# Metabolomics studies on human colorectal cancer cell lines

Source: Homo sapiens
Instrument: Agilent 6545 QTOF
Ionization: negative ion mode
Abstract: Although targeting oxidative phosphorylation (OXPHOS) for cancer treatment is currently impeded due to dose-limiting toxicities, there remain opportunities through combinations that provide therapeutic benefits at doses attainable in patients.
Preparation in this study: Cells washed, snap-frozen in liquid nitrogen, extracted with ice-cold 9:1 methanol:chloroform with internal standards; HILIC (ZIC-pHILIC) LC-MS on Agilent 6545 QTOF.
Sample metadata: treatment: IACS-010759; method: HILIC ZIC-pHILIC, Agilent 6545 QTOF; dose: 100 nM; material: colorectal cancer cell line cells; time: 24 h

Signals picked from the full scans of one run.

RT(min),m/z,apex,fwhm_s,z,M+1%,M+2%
14.96,246.046,4.6e3,17,-,-,-
14.96,203.056,2.6e3,9,-,-,-
14.96,156.959,2.3e3,13,-,-,-
14.97,235.972,3.2e3,167,-,-,-
14.97,242.041,3.0e3,7,-,-,-
14.97,252.033,2.9e3,7,-,-,-
14.99,149.045,7.7e3,17,-,-,-
14.99,211.001,2.8e3,18,-,-,-
15.00,152.996,2.0e3,20,-,-,-
15.01,235.953,6.1e3,176,1,12,-
15.01,469.944,3.1e3,260,-,-,-
15.03,560.898,7.1e3,7,-,-,-
15.03,149.060,3.5e3,19,-,-,-
15.03,189.076,3.3e3,39,-,-,-
15.03,210.900,2.2e3,26,-,-,-
15.04,171.001,6.4e3,6,-,-,-
15.05,120.053,5.1e3,47,-,-,-
15.06,394.997,3.6e3,63,-,-,-
15.06,281.002,3.0e3,42,-,-,-
15.08,435.106,4.3e3,11,-,-,-
15.08,416.112,2.7e3,3,-,-,-
15.08,406.901,2.5e3,40,-,-,-
15.09,252.065,4.8e3,26,-,-,-
15.09,233.039,2.4e3,109,-,-,-
15.09,297.152,2.3e3,46,-,-,-
15.09,603.987,2.3e3,3,-,-,-
15.09,358.880,2.1e3,158,-,-,-
15.11,137.987,8.3e3,139,-,-,-
15.11,154.060,2.3e3,15,-,-,-
15.12,156.946,3.7e3,22,-,-,-
15.12,145.062,2.1e3,13,-,-,-
15.13,313.951,5.3e3,24,-,-,-
15.15,155.947,6.2e3,42,-,-,-
15.15,273.120,2.2e3,18,-,-,-
15.17,103.004,3.1e3,22,-,-,-
15.18,320.894,2.3e3,9,-,-,-
15.18,300.039,2.3e3,27,-,-,-
15.18,326.051,2.3e3,20,-,-,-
15.19,329.116,2.4e3,67,-,-,-
15.19,354.068,2.1e3,6,-,-,-
